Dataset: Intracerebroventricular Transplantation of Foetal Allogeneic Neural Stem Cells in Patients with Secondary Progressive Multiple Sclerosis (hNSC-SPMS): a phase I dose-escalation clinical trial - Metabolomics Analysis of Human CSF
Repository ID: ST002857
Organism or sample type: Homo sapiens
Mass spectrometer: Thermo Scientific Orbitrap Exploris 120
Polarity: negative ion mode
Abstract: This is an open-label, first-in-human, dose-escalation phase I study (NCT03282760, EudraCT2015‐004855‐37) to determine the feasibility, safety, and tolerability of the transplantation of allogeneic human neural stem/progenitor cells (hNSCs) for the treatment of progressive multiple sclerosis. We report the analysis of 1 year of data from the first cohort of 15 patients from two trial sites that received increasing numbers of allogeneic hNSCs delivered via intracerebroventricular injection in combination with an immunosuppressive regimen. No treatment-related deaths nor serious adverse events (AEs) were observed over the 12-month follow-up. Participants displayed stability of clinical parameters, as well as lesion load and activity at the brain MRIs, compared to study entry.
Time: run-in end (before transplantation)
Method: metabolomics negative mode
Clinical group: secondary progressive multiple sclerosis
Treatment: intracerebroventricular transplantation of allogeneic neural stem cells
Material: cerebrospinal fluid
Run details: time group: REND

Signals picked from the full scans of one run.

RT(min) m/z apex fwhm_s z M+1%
2.23 71.014 8.7e4 3 - -
2.23 806.195 8.4e4 4 - -
2.23 302.005 5.9e4 2 - -
2.23 225.008 1.3e6 2 - -
2.23 893.156 1.2e6 4 1 82
2.23 240.023 1.1e6 1 - -
2.23 255.233 1.0e6 32 - -
2.23 311.223 9.2e5 2 1 17
2.23 655.159 8.5e5 6 1 68
2.23 306.197 7.5e5 5 - -
2.23 669.175 7.5e5 4 1 48
2.23 405.286 5.9e5 1 - -
2.23 417.341 5.8e5 8 1 26
2.23 407.265 5.0e5 9 - -
2.23 391.270 3.8e5 1 - -
2.23 939.162 3.8e5 3 1 74
2.23 473.385 3.6e5 4 1 39
2.23 745.137 3.3e5 4 - -
2.23 269.212 2.0e5 4 - -
2.23 329.288 2.0e5 6 - -
2.23 381.195 2.0e5 6 - -
2.23 509.261 1.8e5 5 - -
2.23 953.122 1.7e5 2 1 82
2.23 519.103 1.6e5 4 - -
2.23 226.007 1.6e5 2 - -
2.23 501.416 1.6e5 2 - -
2.23 363.185 1.3e5 2 - -
2.23 227.005 1.3e5 1 - -
2.23 444.245 1.0e5 3 - -
2.23 824.114 9.1e4 2 - -
2.23 463.113 9.0e4 2 - -
2.23 66.010 7.2e4 2 - -
2.23 687.578 6.5e4 1 - -
2.24 300.030 6.9e5 4 - -
2.24 225.150 3.6e5 3 - -
2.24 426.876 3.0e5 1 - -
2.24 120.032 2.4e5 18 - -
2.24 343.267 1.4e5 4 - -
2.24 381.241 1.3e5 1 - -
2.24 793.535 1.2e5 4 1 78
2.24 768.531 1.1e5 2 - -
2.24 214.859 1.0e5 4 - -
2.24 857.093 8.1e4 2 - -
2.24 146.035 7.5e4 2 - -
2.24 534.355 7.3e4 2 - -
2.24 820.563 7.3e4 3 - -
2.24 389.077 1.2e6 1 - -
2.24 425.053 9.1e5 1 1 29
2.24 226.987 8.1e5 1 - -
2.24 259.119 4.2e5 1 - -
2.24 462.116 1.8e5 3 - -
2.24 510.365 1.5e5 2 - -
2.24 645.131 9.9e4 2 - -
2.24 731.066 8.8e4 3 - -
2.24 155.874 8.4e4 3 - -
2.24 747.135 8.4e4 2 - -
2.24 451.023 3.8e5 2 - -
2.24 389.040 2.8e5 1 - -
2.24 366.268 2.2e5 2 - -
2.24 507.031 2.2e5 2 - -
2.24 159.939 1.3e5 2 - -
2.24 172.142 9.8e4 1 - -
2.25 183.139 3.7e5 1 - -
2.25 301.041 9.6e5 2 - -
2.25 379.216 6.9e5 2 - -
2.25 377.021 3.6e5 3 - -
2.25 376.024 3.6e5 5 - -
2.25 619.283 3.1e5 1 - -
2.25 575.070 2.0e5 5 - -
2.26 361.081 1.2e6 1 - -
2.26 74.990 8.0e5 1 - -
2.26 243.197 7.9e5 1 - -
2.26 173.025 7.0e5 1 - -
2.26 387.097 6.7e5 1 - -
2.26 225.062 3.8e5 2 - -
2.26 125.900 3.3e5 2 - -
2.26 421.148 2.5e5 1 - -
2.26 864.576 2.5e5 4 - -
2.26 930.133 4.5e5 2 - -
2.26 941.160 2.6e5 4 - -
2.27 225.008 1.2e6 1 - -
2.27 210.012 6.6e5 1 - -
2.27 136.863 4.2e5 2 - -
2.27 101.024 3.7e5 5 - -
2.27 87.009 3.5e5 10 - -
2.27 766.539 3.1e5 4 - -
2.27 409.136 2.3e5 1 - -
2.28 226.987 6.6e5 1 - -
2.28 302.985 3.3e5 2 - -
2.28 161.046 2.6e5 7 - -
2.28 326.188 2.2e5 7 - -
2.28 810.529 2.0e5 4 - -
2.28 869.610 1.9e5 3 - -
2.28 317.037 1.1e6 1 - -
2.28 509.064 1.1e6 1 - -
2.28 304.964 9.8e5 1 - -
2.28 453.090 6.6e5 1 - -
2.28 439.075 6.6e5 1 - -
2.28 503.069 4.3e5 1 - -
2.28 495.049 3.1e5 2 - -
2.28 417.322 2.0e5 6 - -
2.28 275.036 1.7e5 6 - -
2.28 340.203 1.7e5 7 - -
2.28 377.299 4.4e5 7 - -
2.28 306.196 4.0e5 2 - -
2.28 505.052 3.4e5 1 - -
2.28 307.194 3.3e5 8 - -
2.28 136.863 2.1e5 2 - -
2.28 533.352 1.4e5 1 - -
2.28 160.038 1.4e5 5 - -
2.28 392.317 1.3e5 2 - -
2.28 129.056 1.3e5 3 - -
2.29 375.042 1.2e6 1 - -
2.29 271.228 5.4e5 2 1 28
2.29 595.102 4.9e5 1 1 48
2.29 523.062 4.3e5 1 - -
2.29 465.056 3.0e5 4 - -
2.29 793.579 2.3e5 5 - -
2.29 954.123 2.0e5 5 - -
2.29 745.118 1.9e5 3 1 64
2.29 831.595 1.9e5 7 - -
2.29 767.543 1.8e5 4 - -
2.29 897.153 1.6e5 6 - -
2.29 716.524 1.3e5 6 - -
2.29 445.085 1.2e6 1 1 42
2.29 501.069 8.1e5 1 - -
2.29 167.020 4.8e5 2 - -
2.29 282.995 4.8e5 1 - -
2.29 242.038 3.9e5 1 - -
2.29 301.006 3.7e5 2 - -
2.29 311.063 2.2e5 2 - -
2.29 379.216 2.0e5 1 - -
2.29 393.105 1.8e5 4 - -
2.29 255.197 1.7e5 2 - -
2.29 462.116 1.1e5 4 - -
2.29 811.532 1.0e5 3 - -
2.30 387.097 1.2e6 1 - -
2.30 463.095 9.1e5 1 1 46
2.30 356.084 6.4e5 1 - -
2.30 357.014 6.0e5 2 - -
2.30 619.283 4.6e5 1 - -
2.30 269.034 3.3e5 1 - -
2.30 367.125 2.8e5 1 - -
2.30 89.042 2.5e5 1 - -
2.30 717.124 1.7e5 3 - -
2.30 850.491 1.5e5 2 - -
2.30 283.050 1.5e5 2 - -
2.30 171.103 1.2e5 5 - -
2.30 299.050 9.9e4 2 - -
2.30 635.037 1.3e6 1 1 52
2.30 166.994 2.8e5 6 - -
2.30 486.020 1.9e5 3 - -
2.30 134.047 1.6e5 3 - -
2.30 507.121 1.4e5 6 - -
2.30 418.344 1.2e5 5 - -
2.30 242.060 1.2e5 2 - -
2.30 366.165 9.9e4 4 - -
2.30 353.206 9.6e4 5 - -
2.31 593.122 9.1e5 3 - -
2.31 581.104 5.1e5 3 1 47
2.31 943.185 3.3e5 4 - -
2.31 391.019 2.6e5 4 - -
2.31 368.216 2.5e5 1 - -
2.31 953.122 2.0e5 6 - -
2.31 329.288 1.8e5 5 - -
2.31 947.181 1.3e5 4 - -
2.31 639.128 1.3e5 2 - -
2.31 237.150 1.3e5 3 - -
2.32 463.059 1.1e6 3 1 44
2.32 595.120 9.9e5 3 1 59
2.32 729.142 7.1e5 3 1 66
2.32 269.212 5.3e5 3 - -
2.32 715.126 4.6e5 4 1 61
2.32 68.996 4.1e5 9 - -
2.32 366.218 3.1e5 3 - -
2.32 136.863 2.5e5 2 - -
2.32 155.002 2.1e5 11 - -
2.32 655.068 1.4e5 5 - -
2.32 579.070 1.0e5 3 - -
2.32 594.122 4.6e5 2 - -
2.32 705.097 4.0e5 3 - -
2.32 945.183 3.5e5 5 1 61
2.32 931.131 3.4e5 8 - -
2.32 944.185 2.9e5 5 - -
2.32 874.490 2.3e5 9 - -
2.32 876.506 1.2e5 1 - -
2.33 197.155 2.2e5 2 - -
2.33 464.095 1.6e5 1 - -
2.33 499.072 7.8e5 2 - -
2.33 445.085 7.0e5 2 1 27
2.33 221.155 5.9e5 1 - -
2.33 185.155 3.5e5 1 - -
2.33 707.094 3.2e5 3 1 42
2.33 896.154 3.1e5 6 - -
2.33 526.091 2.6e5 4 - -
2.33 502.069 1.4e5 1 - -
2.33 732.116 1.1e5 2 - -
2.33 497.093 8.9e4 4 - -
2.33 617.482 8.0e4 4 - -
2.33 669.121 5.7e5 3 1 61
2.33 306.201 5.6e5 6 - -
2.33 333.138 2.7e5 1 - -
2.33 706.098 2.4e5 2 - -
2.33 352.202 1.9e5 5 - -
2.33 358.993 1.3e5 3 - -
2.33 403.270 1.0e5 2 - -
2.33 957.151 9.0e4 5 - -
2.33 838.559 7.3e4 3 - -
2.34 367.262 1.1e6 6 - -
2.34 534.409 5.2e5 8 - -
2.34 82.954 3.8e5 25 - -
2.34 473.385 2.6e5 7 - -
2.34 426.187 1.6e5 5 - -
2.34 421.148 1.1e5 3 - -
2.34 534.355 9.0e4 3 - -
2.34 147.947 8.1e4 3 - -
2.34 926.522 7.0e4 3 - -
2.34 155.874 6.1e4 3 - -
2.34 333.228 7.9e5 1 - -
2.34 485.020 6.9e5 1 - -
2.34 366.269 5.2e5 6 - -
2.34 509.065 4.6e5 1 - -
2.34 487.017 3.7e5 1 1 25
2.34 319.213 2.6e5 2 - -
2.34 495.049 2.4e5 1 - -
2.34 355.249 1.4e5 2 - -
2.34 121.030 1.1e5 4 - -
2.34 118.016 9.1e4 2 - -
2.34 806.106 8.6e4 3 - -
2.35 376.041 1.2e6 1 - -
2.35 507.031 8.7e5 1 - -
2.35 413.016 6.4e5 1 - -
2.35 357.013 5.5e5 1 - -
2.35 436.041 5.0e5 1 - -
2.35 929.133 3.3e5 8 - -
2.35 902.522 1.4e5 7 - -
2.35 391.126 1.2e5 3 - -
2.35 855.595 1.0e5 4 - -
2.35 659.027 9.6e4 2 - -
2.35 509.261 9.2e4 2 - -
2.35 383.175 8.1e4 3 - -
2.35 284.268 7.8e4 4 - -
2.35 792.554 7.5e4 2 - -
2.35 449.098 7.7e5 1 1 26
2.35 377.039 4.0e5 1 - -
2.35 282.995 2.6e5 1 - -
2.35 932.131 2.2e5 7 1 78
2.35 593.373 1.8e5 8 1 45
2.35 581.050 1.3e5 3 - -
2.35 281.249 1.2e5 4 - -
2.35 71.014 9.0e4 4 - -
2.35 436.081 8.9e4 2 - -
2.35 958.151 6.8e4 3 - -
2.36 307.200 9.4e4 4 - -
2.36 389.040 5.9e5 1 - -
2.36 515.067 3.2e5 1 1 29
2.36 441.066 2.4e5 2 - -
2.36 368.265 2.4e5 7 - -
2.36 803.160 2.0e5 2 1 73
2.36 653.088 1.3e5 2 - -
2.36 427.182 1.1e5 4 - -
2.36 149.061 8.3e4 1 - -
2.36 261.985 7.1e4 2 - -
2.36 851.493 6.6e4 3 - -
2.37 311.169 1.3e6 10 - -
2.37 806.135 5.5e5 2 1 56
2.37 515.450 5.2e5 1 1 26
2.37 789.145 4.6e5 2 1 60
2.37 248.080 4.1e5 8 - -
2.37 136.863 3.5e5 5 - -
2.37 463.113 3.4e5 2 1 25
2.37 655.159 3.3e5 4 1 47
2.37 201.957 1.6e5 5 - -
2.37 277.184 1.5e5 4 - -
2.37 361.278 1.4e5 6 - -
2.37 412.171 1.2e5 4 - -
2.37 579.358 1.2e5 4 - -
2.37 535.403 1.1e5 2 - -
2.37 587.339 1.0e5 4 - -
2.37 429.214 8.4e4 2 - -
2.37 343.171 7.7e5 6 - -
2.37 669.175 4.0e5 3 1 42
2.37 559.039 3.8e5 1 - -
2.37 297.244 2.8e5 2 - -
2.37 561.035 2.4e5 1 - -
2.37 180.034 1.5e5 6 - -
2.37 401.141 9.9e4 4 - -
2.37 583.029 8.1e4 1 - -
2.37 445.085 4.6e5 2 - -
2.37 536.381 2.1e5 4 - -
2.37 445.113 1.9e5 2 - -
2.37 579.125 1.6e5 1 - -
2.37 434.012 1.2e5 2 - -
2.37 93.021 1.1e5 2 - -
2.37 88.004 1.1e5 4 - -
2.37 565.109 9.7e4 1 - -
2.37 882.084 8.8e4 1 - -
2.37 179.035 8.7e4 3 - -
2.37 199.170 8.2e4 2 - -
2.37 279.164 8.2e4 4 - -
2.37 485.271 7.4e4 2 - -
2.38 367.285 1.0e6 3 1 31
2.38 409.273 9.6e5 1 1 28
2.38 645.130 8.6e5 3 1 55
2.38 433.317 7.3e5 2 1 30
2.38 599.060 4.2e5 1 - -
2.38 672.149 2.1e5 2 - -
2.38 533.352 1.6e5 6 - -
2.38 313.042 1.5e5 2 - -
2.38 441.263 1.4e5 4 - -
2.38 440.069 1.2e5 2 - -
2.38 255.088 9.4e4 2 - -
2.38 595.102 6.3e5 3 1 61
2.38 419.302 5.0e5 2 - -
2.38 300.026 4.9e5 3 - -
2.38 103.004 2.4e5 19 - -
2.38 649.089 2.4e5 2 - -
2.38 342.178 2.3e5 5 - -
2.38 651.086 2.0e5 2 - -
2.39 450.093 7.5e5 1 - -
2.39 150.989 3.7e5 1 - -
2.39 167.020 2.7e5 2 - -
2.39 775.547 2.2e5 2 - -
2.39 84.951 1.7e5 5 - -
2.39 722.129 1.3e5 2 - -
2.39 226.062 1.2e6 2 - -
2.39 169.034 6.8e5 1 - -
2.39 297.153 5.8e5 10 - -
2.39 282.995 2.8e5 2 - -
2.39 312.172 2.5e5 11 - -
2.39 212.046 2.4e5 1 - -
2.39 159.066 2.3e5 2 - -
2.39 477.129 2.1e5 1 - -
2.39 236.096 2.1e5 18 - -
2.39 74.990 2.0e5 2 - -
2.39 293.179 1.5e5 8 - -
2.40 597.099 3.7e5 2 - -
2.40 103.040 3.0e5 3 - -
2.40 239.078 2.7e5 8 - -
2.40 194.906 1.9e5 4 - -
2.40 507.085 1.7e5 2 - -
2.40 115.004 1.4e5 11 - -
2.40 850.560 1.2e5 4 - -
2.40 407.257 8.5e5 1 - -
2.40 431.301 6.1e5 2 - -
2.40 417.286 3.9e5 2 - -
2.41 860.091 1.5e5 2 - -
2.41 503.065 1.2e6 1 - -
2.41 523.116 1.1e6 1 - -
2.41 445.085 9.6e5 1 - -
2.41 228.966 8.0e5 1 - -
2.41 92.022 4.3e5 1 - -
2.41 466.091 4.0e5 1 - -
2.42 539.093 1.2e6 2 - -
2.42 581.104 9.2e5 1 - -
2.42 437.025 8.9e5 1 - -
2.42 495.049 8.3e5 1 - -
2.42 305.964 3.8e5 2 - -
2.42 821.116 2.8e5 2 1 59
2.42 285.065 1.9e5 6 - -
2.42 132.868 1.3e6 11 - -
2.42 574.091 4.2e5 4 - -
2.42 166.994 2.8e5 10 - -
2.42 107.923 2.1e5 2 - -
2.42 125.899 2.1e5 4 - -
2.42 541.091 1.9e5 2 - -
2.42 473.385 1.1e5 2 - -
2.43 583.029 2.9e5 2 1 45
2.43 317.079 2.6e5 2 - -
2.43 819.136 2.2e5 4 - -
2.43 214.859 2.0e5 4 - -
2.43 745.118 9.6e5 2 1 63
2.43 505.052 6.8e5 4 - -
2.43 317.072 6.7e5 3 - -
2.43 726.179 5.1e5 2 1 48
2.43 242.060 4.1e5 3 - -
2.43 774.545 3.9e5 3 1 41
2.43 785.053 3.0e5 1 - -
2.43 655.068 3.0e5 3 1 40
2.43 159.943 2.2e5 4 - -
2.44 205.160 9.9e5 1 - -
2.44 136.863 3.7e5 4 - -
2.44 93.001 3.5e5 4 - -
2.44 135.971 1.7e5 10 - -
2.44 432.341 1.2e5 3 - -
2.44 300.026 8.1e5 1 - -
2.44 74.991 7.9e5 3 - -
2.44 92.022 6.8e5 2 - -
2.44 389.101 2.3e5 3 - -
2.44 454.273 2.1e5 1 - -
2.45 573.091 1.1e6 2 - -
2.45 452.040 6.8e5 1 - -
2.45 241.039 6.5e5 2 - -
2.45 421.309 5.5e5 4 1 35
2.45 575.088 4.4e5 2 1 46
2.45 781.095 4.3e5 2 1 65
2.45 735.171 3.5e5 2 - -
2.45 165.019 3.1e5 4 - -
2.45 243.053 2.4e5 3 - -
2.45 507.122 2.0e5 3 - -
